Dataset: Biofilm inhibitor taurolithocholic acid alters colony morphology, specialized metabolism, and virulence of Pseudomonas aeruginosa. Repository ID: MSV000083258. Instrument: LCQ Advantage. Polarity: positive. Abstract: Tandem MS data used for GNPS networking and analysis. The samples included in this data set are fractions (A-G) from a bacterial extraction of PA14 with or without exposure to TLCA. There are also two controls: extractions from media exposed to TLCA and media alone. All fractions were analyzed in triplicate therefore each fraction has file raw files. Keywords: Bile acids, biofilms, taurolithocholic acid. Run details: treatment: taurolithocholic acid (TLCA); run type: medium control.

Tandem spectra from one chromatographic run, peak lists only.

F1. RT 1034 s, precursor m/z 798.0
LOW ABUNDANCE [≤ 5 %]: [763.6]
LESS ABUNDANT [5–25 %]: [520.0; 537.7; 552.1; 765.1; 765.8; 779.5]
ABUNDANT [> 25 %]: [530.9; 774.7]

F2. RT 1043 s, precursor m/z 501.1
LOW ABUNDANCE [≤ 5 %]: [470.1; 481.9]
LESS ABUNDANT [5–25 %]: [248.8; 383.0; 405.7; 409.9; 444.0; 464.9; 466.0; 486.1]
ABUNDANT [> 25 %]: [483.5; 484.1]

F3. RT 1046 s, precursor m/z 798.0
LESS ABUNDANT [5–25 %]: [613.3; 779.4; 798.1]
ABUNDANT [> 25 %]: [508.2; 539.2; 584.7; 769.2]

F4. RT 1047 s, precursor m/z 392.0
LOW ABUNDANCE [≤ 5 %]: [112.2; 149.8; 163.0; 277.5]
LESS ABUNDANT [5–25 %]: [260.4]
ABUNDANT [> 25 %]: [149.0; 166.7; 278.7]

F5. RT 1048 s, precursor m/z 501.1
LOW ABUNDANCE [≤ 5 %]: [221.8; 263.1; 281.3; 399.4; 468.1; 482.3]
LESS ABUNDANT [5–25 %]: [277.8; 369.2; 392.2; 427.2; 448.3; 465.0; 479.9; 485.5; 494.5; 501.4]
ABUNDANT [> 25 %]: [466.2; 483.9]

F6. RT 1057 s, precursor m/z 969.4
ABUNDANT [> 25 %]: [466.1; 467.2; 468.2; 484.0; 502.3; 504.3; 725.3; 777.0; 793.3; 805.1; 806.9; 818.9; 821.3; 835.2; 847.1; 859.2; 861.2; 873.2]

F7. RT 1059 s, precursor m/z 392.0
LOW ABUNDANCE [≤ 5 %]: [150.1; 180.8; 279.7]
LESS ABUNDANT [5–25 %]: [112.6; 260.5]
ABUNDANT [> 25 %]: [149.0; 166.7; 278.7]

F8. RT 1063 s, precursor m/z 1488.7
LESS ABUNDANT [5–25 %]: [502.2; 504.2; 641.1; 723.2; 796.0; 979.5; 987.3; 1022.1; 1202.6; 1419.1; 1427.8; 1438.0; 1471.5]
ABUNDANT [> 25 %]: [969.3; 1005.3; 1415.4; 1470.8; 1488.7]

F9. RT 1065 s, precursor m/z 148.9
LOW ABUNDANCE [≤ 5 %]: [83.8; 84.8; 92.9; 120.8]
LESS ABUNDANT [5–25 %]: [65.6; 73.9; 113.5; 115.8; 132.0]
ABUNDANT [> 25 %]: [116.6; 134.6]

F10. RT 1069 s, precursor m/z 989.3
LESS ABUNDANT [5–25 %]: [951.8]
ABUNDANT [> 25 %]: [267.0; 989.5]

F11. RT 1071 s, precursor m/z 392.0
LOW ABUNDANCE [≤ 5 %]: [150.0; 166.1; 278.0]
LESS ABUNDANT [5–25 %]: [163.0; 180.8; 260.5]
ABUNDANT [> 25 %]: [149.0; 166.8; 278.7]

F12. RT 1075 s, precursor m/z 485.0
LESS ABUNDANT [5–25 %]: [224.8; 412.6; 426.4; 430.7]
ABUNDANT [> 25 %]: [466.0; 467.0]

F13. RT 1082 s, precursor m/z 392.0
LOW ABUNDANCE [≤ 5 %]: [112.7; 167.7]
LESS ABUNDANT [5–25 %]: [166.1; 180.7; 260.4]
ABUNDANT [> 25 %]: [149.0; 166.8; 278.7]

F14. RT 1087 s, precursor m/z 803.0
LOW ABUNDANCE [≤ 5 %]: [803.2]
LESS ABUNDANT [5–25 %]: [261.7; 556.5; 576.2; 785.3; 802.6]
ABUNDANT [> 25 %]: [274.0; 412.7; 534.5; 769.9]

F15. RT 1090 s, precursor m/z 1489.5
LOW ABUNDANCE [≤ 5 %]: [725.1; 873.0; 987.0; 1435.8; 1471.7; 1489.5]
LESS ABUNDANT [5–25 %]: [697.4; 859.3; 1005.2]
ABUNDANT [> 25 %]: [969.4]

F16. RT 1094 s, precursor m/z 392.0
LOW ABUNDANCE [≤ 5 %]: [112.5; 162.9; 279.7]
LESS ABUNDANT [5–25 %]: [180.6; 260.4]
ABUNDANT [> 25 %]: [149.0; 166.7; 278.8]

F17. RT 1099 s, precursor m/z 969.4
LESS ABUNDANT [5–25 %]: [519.2; 629.1; 631.3; 753.3; 791.1; 805.0; 847.2; 849.2; 859.4; 899.3]
ABUNDANT [> 25 %]: [466.0; 467.2; 468.2; 502.2; 504.3; 807.1; 821.2; 873.3]

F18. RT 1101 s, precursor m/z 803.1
LOW ABUNDANCE [≤ 5 %]: [589.3; 785.5]
LESS ABUNDANT [5–25 %]: [581.1; 709.8]
ABUNDANT [> 25 %]: [413.0; 767.2; 794.2]

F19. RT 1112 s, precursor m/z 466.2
LOW ABUNDANCE [≤ 5 %]: [189.4; 201.1; 304.1; 328.0; 342.0; 371.9]
LESS ABUNDANT [5–25 %]: [289.9; 301.9; 315.9; 318.1; 330.0; 344.0; 356.1; 358.0; 369.9; 384.0]
ABUNDANT [> 25 %]: [323.1; 341.1]

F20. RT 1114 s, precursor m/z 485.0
LOW ABUNDANCE [≤ 5 %]: [323.0; 407.2; 459.3]
LESS ABUNDANT [5–25 %]: [217.7; 281.5; 340.2; 375.2; 408.8; 476.6]
ABUNDANT [> 25 %]: [466.0; 467.1]

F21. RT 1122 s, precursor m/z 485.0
LOW ABUNDANCE [≤ 5 %]: [402.0; 476.9]
LESS ABUNDANT [5–25 %]: [209.2; 236.9; 325.7; 336.2; 375.1; 390.5; 394.0; 405.2; 459.2; 485.1]
ABUNDANT [> 25 %]: [351.8; 466.1; 467.1; 467.8]

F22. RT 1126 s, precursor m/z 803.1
LOW ABUNDANCE [≤ 5 %]: [599.8]
LESS ABUNDANT [5–25 %]: [338.2; 473.2; 486.5; 515.1; 603.4; 707.3; 775.1; 776.6]
ABUNDANT [> 25 %]: [413.0; 465.4]

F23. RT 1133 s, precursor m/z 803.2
LOW ABUNDANCE [≤ 5 %]: [301.2; 549.5; 730.5; 775.3; 785.0; 794.5]
LESS ABUNDANT [5–25 %]: [701.9; 803.2]
ABUNDANT [> 25 %]: [413.1]

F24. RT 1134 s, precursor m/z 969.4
LESS ABUNDANT [5–25 %]: [485.7; 533.7; 791.2; 793.3; 813.3; 845.0; 847.2; 873.3; 913.2; 969.6]
ABUNDANT [> 25 %]: [466.2; 467.2; 468.1; 502.3; 504.3; 629.2; 821.2; 835.1]

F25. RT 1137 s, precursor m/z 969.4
LESS ABUNDANT [5–25 %]: [468.1; 671.6; 807.3; 809.3; 821.2; 845.4; 859.2; 861.4; 873.2; 875.2; 877.2]
ABUNDANT [> 25 %]: [466.1; 467.1; 502.2; 504.3; 629.1; 793.1; 969.6]

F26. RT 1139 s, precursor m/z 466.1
LESS ABUNDANT [5–25 %]: [189.0; 230.7; 245.0; 289.9; 299.2; 301.9; 303.9; 315.9; 318.0; 330.0; 344.0; 356.0; 358.1; 370.0; 372.0; 384.1]
ABUNDANT [> 25 %]: [323.1; 341.1]

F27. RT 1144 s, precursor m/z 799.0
LOW ABUNDANCE [≤ 5 %]: [564.7]
LESS ABUNDANT [5–25 %]: [334.4; 528.0; 761.7]
ABUNDANT [> 25 %]: [535.2; 581.0; 644.5; 691.1; 775.7]

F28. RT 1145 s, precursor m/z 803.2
LOW ABUNDANCE [≤ 5 %]: [319.0]
LESS ABUNDANT [5–25 %]: [553.6; 583.5; 654.7; 773.9; 788.1]
ABUNDANT [> 25 %]: [413.0]

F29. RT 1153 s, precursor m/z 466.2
LOW ABUNDANCE [≤ 5 %]: [176.9; 189.1; 276.0; 317.9]
LESS ABUNDANT [5–25 %]: [244.9; 289.7; 302.0; 316.0; 330.0; 342.0; 344.0; 355.9; 357.9; 370.0; 384.0; 448.3]
ABUNDANT [> 25 %]: [323.1; 341.1]

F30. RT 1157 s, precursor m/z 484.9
LESS ABUNDANT [5–25 %]: [199.7; 327.1; 367.2; 375.3; 439.2; 443.0; 452.5; 459.3]
ABUNDANT [> 25 %]: [466.0; 467.0; 476.7; 481.9; 485.0]

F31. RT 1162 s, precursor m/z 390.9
LOW ABUNDANCE [≤ 5 %]: [112.7; 163.0; 180.6]
LESS ABUNDANT [5–25 %]: [259.8; 260.5]
ABUNDANT [> 25 %]: [149.0; 166.7; 278.7]

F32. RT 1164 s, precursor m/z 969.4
LESS ABUNDANT [5–25 %]: [687.0; 844.6]
ABUNDANT [> 25 %]: [466.0; 467.2; 468.0; 483.8; 502.2; 504.4; 521.5; 629.2; 631.2; 807.3; 821.1; 859.3; 861.1; 873.4; 887.0; 969.7]

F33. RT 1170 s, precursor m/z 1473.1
LOW ABUNDANCE [≤ 5 %]: [989.8]
LESS ABUNDANT [5–25 %]: [953.2; 984.1; 1000.7; 1158.7; 1456.9]
ABUNDANT [> 25 %]: [909.3; 1454.8; 1472.8]

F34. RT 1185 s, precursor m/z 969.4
LESS ABUNDANT [5–25 %]: [446.3; 504.2; 507.2; 533.4; 629.0; 725.0; 835.1; 845.2]
ABUNDANT [> 25 %]: [466.2; 467.0; 468.0; 486.0; 502.3; 535.0; 631.0; 807.1; 861.4; 873.4]

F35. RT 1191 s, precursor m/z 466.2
LOW ABUNDANCE [≤ 5 %]: [176.9; 287.9; 298.9; 316.1; 329.9; 342.0]
LESS ABUNDANT [5–25 %]: [175.0; 244.9; 289.9; 302.0; 304.0; 343.9; 356.0; 370.0; 384.0; 410.1]
ABUNDANT [> 25 %]: [323.1; 341.1]

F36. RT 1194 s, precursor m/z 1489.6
LOW ABUNDANCE [≤ 5 %]: [629.3; 631.1; 683.2; 690.0; 872.8; 875.2; 970.4; 986.7; 999.2; 1471.6]
LESS ABUNDANT [5–25 %]: [502.3; 987.4; 1043.4; 1315.7; 1472.8; 1489.7]
ABUNDANT [> 25 %]: [969.3; 1005.2]

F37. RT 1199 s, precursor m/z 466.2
LOW ABUNDANCE [≤ 5 %]: [189.0; 212.9; 222.0; 245.1; 290.0; 316.1; 318.1; 355.9]
LESS ABUNDANT [5–25 %]: [203.0; 230.9; 301.9; 330.0; 342.0; 358.1; 370.1; 384.0]
ABUNDANT [> 25 %]: [323.1; 341.1]

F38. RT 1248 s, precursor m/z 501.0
LOW ABUNDANCE [≤ 5 %]: [482.6]
LESS ABUNDANT [5–25 %]: [339.5; 340.7; 465.2; 480.9; 481.6; 501.3]
ABUNDANT [> 25 %]: [466.2; 484.1; 498.1]

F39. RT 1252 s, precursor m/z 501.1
LOW ABUNDANCE [≤ 5 %]: [303.5; 393.2]
LESS ABUNDANT [5–25 %]: [249.5; 316.1; 372.1; 382.7; 420.5; 428.4; 455.3; 484.8; 501.3]
ABUNDANT [> 25 %]: [377.0; 392.2; 466.0; 483.8; 492.2]

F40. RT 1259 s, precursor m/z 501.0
LOW ABUNDANCE [≤ 5 %]: [294.0; 337.7; 419.5; 482.3]
LESS ABUNDANT [5–25 %]: [224.5; 374.4; 499.2]
ABUNDANT [> 25 %]: [466.1; 484.0]

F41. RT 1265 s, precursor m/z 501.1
LOW ABUNDANCE [≤ 5 %]: [387.8; 400.5]
LESS ABUNDANT [5–25 %]: [265.6; 295.8; 298.1; 409.1; 436.0; 472.4; 501.3]
ABUNDANT [> 25 %]: [466.1; 483.8]

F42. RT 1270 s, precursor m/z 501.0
LESS ABUNDANT [5–25 %]: [281.2; 482.3; 501.3]
ABUNDANT [> 25 %]: [337.2; 414.5; 466.1; 483.9]

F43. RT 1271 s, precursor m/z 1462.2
LOW ABUNDANCE [≤ 5 %]: [1210.5]
LESS ABUNDANT [5–25 %]: [579.7; 1043.7; 1101.1; 1391.7; 1444.6; 1445.7]
ABUNDANT [> 25 %]: [1460.6; 1461.8]

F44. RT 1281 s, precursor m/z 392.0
LOW ABUNDANCE [≤ 5 %]: [112.7; 162.9; 259.8]
LESS ABUNDANT [5–25 %]: [180.7; 260.5]
ABUNDANT [> 25 %]: [149.0; 166.7; 278.8]

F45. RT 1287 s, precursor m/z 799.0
LESS ABUNDANT [5–25 %]: [796.2]
ABUNDANT [> 25 %]: [519.9; 668.6; 780.9]

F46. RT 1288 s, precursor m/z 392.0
LOW ABUNDANCE [≤ 5 %]: [112.7; 150.1; 163.1; 279.8]
LESS ABUNDANT [5–25 %]: [260.4]
ABUNDANT [> 25 %]: [149.0; 166.7; 278.7]

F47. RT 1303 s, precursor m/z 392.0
LOW ABUNDANCE [≤ 5 %]: [112.6; 162.9; 277.6]
LESS ABUNDANT [5–25 %]: [180.7; 260.4]
ABUNDANT [> 25 %]: [149.0; 166.7; 278.7]

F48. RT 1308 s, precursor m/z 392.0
LOW ABUNDANCE [≤ 5 %]: [112.6; 180.7; 259.6; 277.9]
LESS ABUNDANT [5–25 %]: [163.1; 260.5]
ABUNDANT [> 25 %]: [149.0; 166.7; 278.8]

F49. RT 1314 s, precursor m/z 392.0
LOW ABUNDANCE [≤ 5 %]: [112.7; 150.0; 163.1; 180.8; 259.2]
LESS ABUNDANT [5–25 %]: [260.6]
ABUNDANT [> 25 %]: [149.0; 166.7; 278.7]

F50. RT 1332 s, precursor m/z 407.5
LOW ABUNDANCE [≤ 5 %]: [182.6]
LESS ABUNDANT [5–25 %]: [149.2; 195.8; 259.8; 260.6; 308.6; 312.0; 376.1; 392.4]
ABUNDANT [> 25 %]: [166.7; 278.5; 388.9]

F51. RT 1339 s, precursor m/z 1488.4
LESS ABUNDANT [5–25 %]: [835.2; 1004.8; 1005.7; 1148.3; 1174.8; 1182.7; 1418.9; 1434.8; 1436.0; 1452.2; 1469.5; 1471.6]
ABUNDANT [> 25 %]: [969.3; 1039.8; 1076.4; 1231.4; 1458.9; 1470.5]

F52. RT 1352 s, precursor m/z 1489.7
LOW ABUNDANCE [≤ 5 %]: [631.6; 807.2; 835.3; 847.6; 859.1; 873.4; 983.7; 1000.4; 1471.4; 1472.6]
LESS ABUNDANT [5–25 %]: [987.2]
ABUNDANT [> 25 %]: [969.4; 1005.2]

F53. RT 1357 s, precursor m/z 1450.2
ABUNDANT [> 25 %]: [732.4; 937.1; 964.5; 1058.8; 1077.7; 1092.0; 1255.4; 1313.0; 1365.4; 1386.3; 1431.8; 1432.5]

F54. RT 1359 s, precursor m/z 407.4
LOW ABUNDANCE [≤ 5 %]: [407.2]
LESS ABUNDANT [5–25 %]: [129.1; 149.6; 166.8; 275.8; 311.1]
ABUNDANT [> 25 %]: [148.9; 164.8; 278.0; 278.9]

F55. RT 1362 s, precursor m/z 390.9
LESS ABUNDANT [5–25 %]: [112.6; 163.0; 180.9; 260.4]
ABUNDANT [> 25 %]: [149.0; 166.7; 278.7]

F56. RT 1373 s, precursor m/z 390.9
LOW ABUNDANCE [≤ 5 %]: [112.7; 180.7; 260.0]
LESS ABUNDANT [5–25 %]: [260.6]
ABUNDANT [> 25 %]: [149.0; 166.8; 278.7]

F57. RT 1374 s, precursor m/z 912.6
LESS ABUNDANT [5–25 %]: [504.4; 523.1; 536.8; 537.6; 538.8; 540.4; 552.8; 554.7; 717.3; 783.2; 801.2]
ABUNDANT [> 25 %]: [521.6; 522.3; 535.7; 539.5; 553.7; 782.1; 800.2]

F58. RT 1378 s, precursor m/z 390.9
LOW ABUNDANCE [≤ 5 %]: [112.7; 148.4; 163.0]
LESS ABUNDANT [5–25 %]: [180.7; 260.3]
ABUNDANT [> 25 %]: [149.0; 166.7; 278.7]

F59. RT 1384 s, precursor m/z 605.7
LOW ABUNDANCE [≤ 5 %]: [361.9]
LESS ABUNDANT [5–25 %]: [313.9; 334.7; 366.4; 382.9; 385.7; 419.0; 437.2; 464.3; 478.5; 482.9; 514.3; 596.0]
ABUNDANT [> 25 %]: [369.8; 425.6; 493.1; 549.3; 595.0]

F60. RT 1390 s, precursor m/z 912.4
LOW ABUNDANCE [≤ 5 %]: [520.2; 523.2; 567.6; 670.2]
LESS ABUNDANT [5–25 %]: [504.3; 537.1; 538.3; 554.6; 717.2; 801.1]
ABUNDANT [> 25 %]: [521.6; 522.2; 535.7; 539.4; 553.2; 553.8; 782.2; 800.2]
